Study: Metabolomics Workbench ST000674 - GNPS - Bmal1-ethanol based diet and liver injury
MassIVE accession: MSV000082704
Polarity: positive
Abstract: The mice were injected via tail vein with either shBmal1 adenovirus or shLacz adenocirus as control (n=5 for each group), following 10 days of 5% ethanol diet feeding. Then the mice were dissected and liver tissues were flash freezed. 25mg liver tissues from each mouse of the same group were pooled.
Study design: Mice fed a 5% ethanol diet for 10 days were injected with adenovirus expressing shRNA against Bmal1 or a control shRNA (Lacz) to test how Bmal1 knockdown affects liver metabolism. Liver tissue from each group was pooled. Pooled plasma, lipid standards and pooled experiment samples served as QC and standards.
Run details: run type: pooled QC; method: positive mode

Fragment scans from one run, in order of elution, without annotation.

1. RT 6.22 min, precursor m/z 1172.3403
m/z 184.074 = 10%; 732.553 = 47%; 733.556 = 8%; 806.567 = 100%; 807.573 = 18%; 828.555 = 2%.

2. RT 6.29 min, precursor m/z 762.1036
m/z 125.001 = 4%; 184.073 = 100%; 185.076 = 37%; 186.078 = 32%; 187.081 = 5%.

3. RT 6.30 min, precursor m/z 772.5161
m/z 143.088 = 3%; 145.102 = 3%; 184.074 = 36%; 185.077 = 9%; 186.079 = 6%; 198.085 = 6%; 385.273 = 32%; 388.256 = 14%; 487.208 = 2%; 508.272 = 2%; 582.533 = 3%; 623.499 = 78%; 629.542 = 10%; 631.511 = 8%; 631.543 = 3%; 729.504 = 3%; 743.459 = 5%; 758.575 = 37%; 759.581 = 13%; 760.576 = 3%; 761.560 = 6%; 764.526 = 100%.

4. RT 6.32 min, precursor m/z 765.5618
m/z 623.502 = 20%; 624.504 = 100%.

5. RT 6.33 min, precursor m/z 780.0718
m/z 184.072 = 43%; 185.076 = 6%; 597.483 = 4%; 624.503 = 6%; 625.513 = 2%; 721.469 = 5%; 758.566 = 61%; 759.570 = 100%; 760.573 = 43%.

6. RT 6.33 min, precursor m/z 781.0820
m/z 146.983 = 14%; 184.073 = 100%; 185.076 = 15%; 186.075 = 10%; 502.314 = 11%; 597.481 = 58%; 598.499 = 30%; 623.500 = 24%; 624.512 = 11%; 625.518 = 16%; 626.522 = 9%; 652.909 = 10%; 721.466 = 37%; 721.511 = 11%; 722.453 = 10%; 722.477 = 25%; 758.551 = 14%; 758.576 = 40%; 759.573 = 67%; 760.570 = 85%; 761.570 = 65%; 762.573 = 8%.

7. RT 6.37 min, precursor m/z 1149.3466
m/z 184.073 = 10%; 721.472 = 2%; 758.567 = 100%; 759.574 = 24%; 760.573 = 5%; 780.552 = 8%; 781.550 = 9%; 782.568 = 39%; 783.572 = 9%.

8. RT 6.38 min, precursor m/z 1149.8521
m/z 184.074 = 17%; 758.564 = 100%; 759.567 = 65%; 760.578 = 8%; 780.548 = 8%; 781.553 = 3%; 781.569 = 3%; 782.564 = 52%; 783.574 = 28%; 784.582 = 2%; 1149.841 = 8%.

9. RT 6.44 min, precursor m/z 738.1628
m/z 164.007 = 3%; 239.239 = 2%; 313.263 = 4%; 314.292 = 8%; 575.503 = 100%; 576.507 = 56%; 577.517 = 12%; 597.460 = 15%; 597.489 = 17%; 599.507 = 45%; 600.509 = 48%; 601.518 = 23%; 695.473 = 6%; 716.517 = 23%; 717.524 = 62%; 718.525 = 8%; 718.552 = 10%.

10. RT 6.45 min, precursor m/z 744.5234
m/z 170.057 = 6%; 184.072 = 5%; 575.503 = 100%; 601.512 = 12%; 602.512 = 9%; 603.520 = 46%.

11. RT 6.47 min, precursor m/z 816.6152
m/z 184.073 = 9%; 631.563 = 5%; 675.533 = 100%; 758.567 = 53%; 808.580 = 6%.

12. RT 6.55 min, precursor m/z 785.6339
m/z 86.098 = 3%; 125.000 = 9%; 184.073 = 100%; 185.075 = 42%; 783.074 = 10%.

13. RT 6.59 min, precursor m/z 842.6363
m/z 184.073 = 13%; 657.573 = 2%; 784.583 = 100%; 842.631 = 22%.

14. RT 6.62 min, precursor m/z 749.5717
m/z 184.074 = 2%; 266.285 = 4%; 267.289 = 3%; 279.268 = 4%; 280.272 = 3%; 364.262 = 45%; 365.265 = 33%; 385.274 = 76%; 386.278 = 100%; 508.283 = 5%; 509.286 = 6%; 607.510 = 3%; 608.512 = 42%; 731.521 = 6%.

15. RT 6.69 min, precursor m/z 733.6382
m/z 125.000 = 2%; 184.073 = 100%; 185.076 = 28%; 186.078 = 11%; 592.530 = 4%; 715.599 = 4%.

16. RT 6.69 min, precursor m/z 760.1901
m/z 125.002 = 3%; 184.073 = 100%; 185.076 = 8%; 186.079 = 3%; 355.073 = 5%; 371.104 = 7%; 429.087 = 2%; 760.198 = 11%.

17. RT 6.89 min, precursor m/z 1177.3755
m/z 184.073 = 12%; 734.593 = 3%; 760.587 = 100%; 761.581 = 10%; 782.571 = 9%; 783.562 = 5%; 783.593 = 3%; 786.588 = 15%; 808.574 = 21%; 810.610 = 5%; 833.573 = 3%; 834.590 = 39%; 834.631 = 4%; 835.622 = 5%; 1177.386 = 10%.

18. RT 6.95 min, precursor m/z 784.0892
m/z 125.004 = 3%; 184.073 = 100%.

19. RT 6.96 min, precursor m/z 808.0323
m/z 184.074 = 58%; 185.076 = 6%; 652.537 = 6%; 786.600 = 65%; 787.602 = 100%; 788.609 = 35%.

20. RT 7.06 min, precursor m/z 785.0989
m/z 125.000 = 3%; 184.073 = 100%; 185.076 = 6%; 603.545 = 2%; 604.534 = 2%; 627.531 = 5%; 760.580 = 5%; 761.600 = 4%; 768.558 = 2%; 782.564 = 6%; 783.579 = 2%.

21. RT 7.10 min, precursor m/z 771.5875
m/z 628.536 = 8%; 629.544 = 11%; 630.550 = 100%.

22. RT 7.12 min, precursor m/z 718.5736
m/z 184.073 = 22%; 577.518 = 71%; 718.566 = 100%.

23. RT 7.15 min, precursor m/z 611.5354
m/z 311.256 = 9%; 312.262 = 17%; 313.263 = 17%; 314.267 = 8%; 337.275 = 8%; 338.278 = 21%; 339.280 = 25%; 340.284 = 14%; 341.295 = 4%; 574.490 = 6%; 575.497 = 5%; 576.494 = 100%; 594.506 = 25%; 611.531 = 75%.

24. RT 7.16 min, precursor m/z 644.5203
m/z 109.097 = 2%; 133.093 = 4%; 161.138 = 2%; 175.112 = 1%; 187.148 = 1%; 201.167 = 2%; 227.176 = 2%; 243.237 = 6%; 283.201 = 2%; 293.225 = 6%; 299.257 = 55%; 311.232 = 4%; 313.276 = 3%; 313.293 = 1%; 339.286 = 3%; 371.256 = 4%; 385.275 = 10%; 459.283 = 14%; 609.479 = 21%; 609.515 = 3%; 627.488 = 12%; 644.514 = 100%.

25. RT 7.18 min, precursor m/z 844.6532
m/z 184.072 = 14%; 786.599 = 100%; 844.648 = 20%.

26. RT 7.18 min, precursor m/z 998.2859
m/z 147.070 = 1%; 221.079 = 1%; 223.061 = 1%; 266.997 = 2%; 267.008 = 1%; 281.049 = 9%; 295.108 = 1%; 297.083 = 2%; 341.020 = 6%; 355.071 = 22%; 371.099 = 24%; 415.043 = 2%; 429.086 = 17%; 445.121 = 16%; 503.104 = 6%; 503.124 = 1%; 519.129 = 2%; 608.496 = 2%; 725.151 = 1%; 947.208 = 1%; 963.236 = 12%; 998.283 = 100%.

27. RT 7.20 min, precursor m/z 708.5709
m/z 121.102 = 2%; 145.102 = 2%; 171.117 = 2%; 227.178 = 2%; 269.228 = 3%; 289.254 = 2%; 293.226 = 5%; 311.236 = 8%; 361.272 = 6%; 363.290 = 100%; 365.303 = 5%; 385.274 = 23%; 387.288 = 19%; 673.520 = 13%; 691.531 = 36%.

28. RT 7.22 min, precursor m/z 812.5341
m/z 86.099 = 4%; 125.000 = 9%; 184.073 = 100%; 185.074 = 3%; 524.372 = 5%; 528.346 = 2%; 629.549 = 2%; 810.015 = 10%.

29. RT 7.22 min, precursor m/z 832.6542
m/z 184.073 = 79%; 647.587 = 3%; 649.514 = 37%; 691.565 = 13%; 773.511 = 31%; 774.596 = 100%; 812.614 = 21%.

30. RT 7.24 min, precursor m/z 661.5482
m/z 265.258 = 2%; 268.220 = 2%; 286.228 = 2%; 287.226 = 3%; 288.240 = 5%; 289.243 = 3%; 312.262 = 2%; 313.272 = 3%; 337.272 = 5%; 338.275 = 16%; 339.278 = 19%; 340.290 = 23%; 341.295 = 18%; 342.299 = 9%; 360.263 = 4%; 361.266 = 5%; 362.271 = 6%; 363.277 = 4%; 626.515 = 26%; 644.527 = 40%; 659.430 = 2%; 661.547 = 100%.

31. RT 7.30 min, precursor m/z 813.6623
m/z 86.098 = 4%; 125.000 = 9%; 184.073 = 100%; 185.075 = 41%; 524.368 = 2%; 525.373 = 3%; 811.013 = 12%.

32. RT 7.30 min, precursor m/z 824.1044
m/z 124.999 = 2%; 184.073 = 100%; 185.077 = 4%; 651.529 = 5%; 652.541 = 3%; 654.549 = 2%; 775.520 = 3%; 776.514 = 3%; 776.542 = 2%; 812.613 = 28%; 813.617 = 28%; 814.627 = 3%; 824.102 = 5%.

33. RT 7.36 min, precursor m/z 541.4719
m/z 109.102 = 2%; 121.107 = 4%; 143.087 = 2%; 161.088 = 6%; 169.110 = 5%; 183.117 = 3%; 185.131 = 5%; 189.174 = 4%; 197.127 = 3%; 211.151 = 11%; 215.173 = 3%; 239.236 = 4%; 267.211 = 37%; 285.234 = 30%; 313.268 = 3%; 523.471 = 100%; 523.540 = 3%.

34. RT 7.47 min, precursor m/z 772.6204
m/z 184.074 = 11%; 631.564 = 100%.

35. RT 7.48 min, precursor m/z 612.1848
m/z 221.084 = 3%; 267.001 = 3%; 268.997 = 3%; 281.053 = 3%; 283.053 = 3%; 311.258 = 30%; 312.262 = 44%; 313.265 = 21%; 338.277 = 2%; 339.290 = 34%; 340.294 = 56%; 341.297 = 26%; 355.069 = 12%; 356.070 = 6%; 357.067 = 18%; 402.980 = 3%; 575.499 = 3%; 576.506 = 59%; 577.510 = 100%; 594.516 = 7%; 595.520 = 12%; 612.183 = 70%.

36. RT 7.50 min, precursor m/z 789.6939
m/z 86.098 = 4%; 125.000 = 11%; 184.072 = 100%; 184.962 = 4%; 185.075 = 41%; 524.369 = 2%; 525.373 = 4%; 606.551 = 2%; 787.089 = 13%.

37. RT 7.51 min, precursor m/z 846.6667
m/z 184.073 = 14%; 705.575 = 10%; 788.614 = 100%; 846.660 = 18%.

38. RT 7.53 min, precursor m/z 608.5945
m/z 184.074 = 3%; 247.242 = 3%; 261.227 = 6%; 285.241 = 4%; 309.243 = 6%; 311.262 = 31%; 313.275 = 36%; 335.261 = 18%; 337.275 = 42%; 339.286 = 27%; 341.305 = 19%; 440.200 = 3%; 496.270 = 28%; 499.450 = 4%; 552.323 = 11%; 573.481 = 100%; 575.510 = 22%; 591.502 = 28%.

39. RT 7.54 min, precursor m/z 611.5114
m/z 263.238 = 4%; 264.241 = 4%; 311.259 = 29%; 312.262 = 30%; 313.274 = 47%; 314.277 = 49%; 337.274 = 41%; 338.277 = 48%; 339.290 = 36%; 340.293 = 45%; 575.504 = 3%; 576.505 = 100%; 594.517 = 13%.

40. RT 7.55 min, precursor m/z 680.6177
m/z 439.204 = 6%; 495.266 = 23%; 551.329 = 27%; 607.391 = 37%; 663.454 = 100%.

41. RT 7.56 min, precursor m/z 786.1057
m/z 125.000 = 2%; 184.074 = 100%.

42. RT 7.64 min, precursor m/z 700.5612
m/z 119.081 = 3%; 133.103 = 1%; 135.119 = 2%; 147.119 = 2%; 263.225 = 1%; 269.228 = 3%; 287.250 = 3%; 337.284 = 6%; 339.281 = 1%; 339.295 = 3%; 353.303 = 1%; 379.282 = 11%; 403.284 = 3%; 405.313 = 3%; 429.371 = 2%; 455.329 = 3%; 523.473 = 6%; 559.543 = 61%; 623.505 = 2%; 682.550 = 1%; 683.521 = 5%; 700.554 = 100%.

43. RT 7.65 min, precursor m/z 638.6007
m/z 263.238 = 2%; 264.241 = 3%; 265.249 = 2%; 337.275 = 28%; 338.278 = 48%; 339.285 = 55%; 340.294 = 52%; 341.297 = 39%; 601.520 = 4%; 602.524 = 4%; 603.524 = 100%; 621.536 = 29%.

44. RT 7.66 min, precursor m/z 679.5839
m/z 59.062 = 6%; 59.069 = 3%; 60.068 = 3%; 60.086 = 1%; 263.243 = 3%; 292.303 = 1%; 337.278 = 13%; 339.286 = 12%; 527.483 = 3%; 601.525 = 28%; 602.501 = 12%; 620.526 = 14%; 644.586 = 3%; 661.583 = 2%; 662.545 = 6%; 679.592 = 100%.

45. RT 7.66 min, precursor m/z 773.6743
m/z 125.001 = 3%; 184.074 = 100%; 631.564 = 5%; 632.569 = 71%; 755.641 = 6%.

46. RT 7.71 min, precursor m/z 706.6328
m/z 88.078 = 3%; 88.114 = 30%; 184.074 = 11%; 313.273 = 4%; 314.278 = 6%; 315.280 = 4%; 393.296 = 2%; 394.289 = 2%; 565.555 = 100%; 671.556 = 3%; 706.629 = 48%.

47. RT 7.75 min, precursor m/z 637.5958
m/z 290.257 = 2%; 313.274 = 9%; 314.278 = 9%; 337.274 = 23%; 338.277 = 27%; 339.290 = 30%; 340.293 = 55%; 363.290 = 6%; 364.294 = 8%; 601.517 = 2%; 602.520 = 100%; 620.531 = 26%.

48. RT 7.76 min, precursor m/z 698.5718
m/z 215.174 = 3%; 241.157 = 1%; 279.274 = 2%; 293.222 = 5%; 311.235 = 4%; 313.270 = 4%; 339.289 = 7%; 353.305 = 55%; 385.278 = 3%; 425.336 = 2%; 453.360 = 3%; 521.140 = 5%; 521.451 = 3%; 549.477 = 3%; 577.516 = 9%; 579.530 = 2%; 638.151 = 10%; 663.526 = 6%; 663.546 = 5%; 681.511 = 3%; 681.546 = 15%; 698.575 = 100%.

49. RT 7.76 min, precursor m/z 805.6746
m/z 184.073 = 16%; 322.347 = 4%; 323.350 = 3%; 335.330 = 3%; 336.333 = 4%; 385.274 = 70%; 386.277 = 100%; 420.324 = 49%; 421.327 = 52%; 508.280 = 5%; 509.285 = 8%; 663.575 = 4%; 664.573 = 48%; 787.580 = 9%.

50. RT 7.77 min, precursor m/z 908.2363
m/z 147.065 = 1%; 207.031 = 1%; 207.057 = 1%; 223.063 = 2%; 267.002 = 3%; 281.052 = 7%; 297.087 = 3%; 299.061 = 1%; 341.018 = 5%; 355.071 = 19%; 371.101 = 19%; 429.089 = 10%; 445.117 = 14%; 503.102 = 2%; 519.135 = 2%; 519.156 = 1%; 854.751 = 1%; 890.704 = 1%; 908.237 = 100%.

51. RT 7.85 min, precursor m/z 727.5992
m/z 59.064 = 10%; 228.182 = 1%; 294.228 = 1%; 295.195 = 5%; 339.291 = 1%; 351.228 = 1%; 379.284 = 2%; 381.299 = 2%; 382.305 = 3%; 550.486 = 3%; 577.501 = 2%; 578.503 = 2%; 578.522 = 3%; 586.586 = 1%; 607.459 = 9%; 667.482 = 31%; 709.644 = 1%; 710.541 = 1%; 727.593 = 100%.

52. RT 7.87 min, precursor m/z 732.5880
m/z 184.073 = 16%; 591.571 = 100%.

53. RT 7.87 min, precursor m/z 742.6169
m/z 184.072 = 20%; 337.270 = 4%; 341.286 = 2%; 600.508 = 4%; 601.519 = 100%; 627.512 = 4%; 627.531 = 3%; 707.509 = 7%; 707.602 = 5%; 725.602 = 4%; 742.610 = 91%.

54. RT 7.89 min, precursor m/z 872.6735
m/z 184.073 = 27%; 813.675 = 3%; 814.662 = 100%.

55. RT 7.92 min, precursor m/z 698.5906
m/z 313.275 = 5%; 339.293 = 8%; 355.291 = 4%; 381.301 = 22%; 407.320 = 6%; 425.319 = 12%; 577.518 = 100%; 579.510 = 6%; 579.538 = 3%; 638.488 = 5%; 698.585 = 54%.

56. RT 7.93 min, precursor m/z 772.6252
m/z 125.000 = 1%; 184.074 = 17%; 504.318 = 1%; 504.360 = 1%; 603.522 = 1%; 607.547 = 1%; 613.596 = 2%; 613.625 = 1%; 630.614 = 1%; 631.563 = 15%; 631.619 = 5%; 711.578 = 1%; 754.627 = 1%; 755.605 = 1%; 772.614 = 100%.

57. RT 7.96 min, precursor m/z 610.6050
m/z 135.116 = 2%; 237.221 = 2%; 311.255 = 14%; 313.276 = 37%; 337.274 = 38%; 339.289 = 34%; 575.504 = 100%; 577.503 = 5%; 593.510 = 5%.

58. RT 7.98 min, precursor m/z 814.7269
m/z 125.000 = 6%; 184.073 = 100%; 185.076 = 32%; 796.677 = 13%; 812.078 = 4%.

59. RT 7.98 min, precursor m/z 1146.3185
m/z 147.066 = 1%; 221.083 = 2%; 267.001 = 1%; 281.052 = 5%; 297.084 = 1%; 341.019 = 4%; 355.069 = 16%; 371.102 = 13%; 415.038 = 2%; 429.088 = 13%; 445.119 = 11%; 503.105 = 3%; 519.137 = 3%; 577.135 = 1%; 593.157 = 1%; 836.136 = 1%; 963.301 = 1%; 1111.231 = 1%; 1111.289 = 9%; 1111.332 = 1%; 1146.317 = 100%.

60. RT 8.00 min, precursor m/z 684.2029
m/z 73.050 = 1%; 147.065 = 2%; 207.031 = 4%; 221.085 = 6%; 223.066 = 1%; 267.000 = 4%; 281.052 = 4%; 295.103 = 1%; 324.994 = 1%; 341.018 = 24%; 355.072 = 13%; 400.980 = 3%; 429.089 = 31%; 445.121 = 1%; 475.005 = 1%; 489.053 = 2%; 563.077 = 1%; 651.140 = 1%; 667.160 = 1%; 684.203 = 100%.

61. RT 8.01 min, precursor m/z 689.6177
m/z 203.181 = 2%; 265.254 = 2%; 297.257 = 3%; 298.261 = 4%; 313.275 = 4%; 314.272 = 2%; 315.271 = 7%; 316.274 = 8%; 339.291 = 29%; 340.294 = 27%; 368.326 = 2%; 389.304 = 15%; 390.311 = 20%; 416.325 = 3%; 654.553 = 84%; 672.562 = 100%.

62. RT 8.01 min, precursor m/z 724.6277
m/z 102.132 = 3%; 103.087 = 4%; 104.071 = 5%; 265.251 = 7%; 326.214 = 2%; 337.283 = 2%; 339.299 = 7%; 361.277 = 5%; 364.265 = 2%; 379.270 = 8%; 381.307 = 3%; 407.323 = 9%; 409.324 = 4%; 423.310 = 2%; 424.321 = 4%; 425.326 = 28%; 451.338 = 26%; 575.507 = 17%; 577.517 = 58%; 579.542 = 5%; 603.535 = 100%; 664.479 = 5%.

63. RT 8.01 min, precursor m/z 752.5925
m/z 132.139 = 2%; 339.290 = 36%; 361.272 = 7%; 392.288 = 4%; 407.317 = 5%; 435.353 = 5%; 453.325 = 3%; 479.333 = 6%; 479.366 = 3%; 575.499 = 7%; 577.520 = 8%; 603.534 = 100%; 611.576 = 34%; 621.553 = 4%; 647.486 = 2%; 717.613 = 2%; 735.610 = 4%.
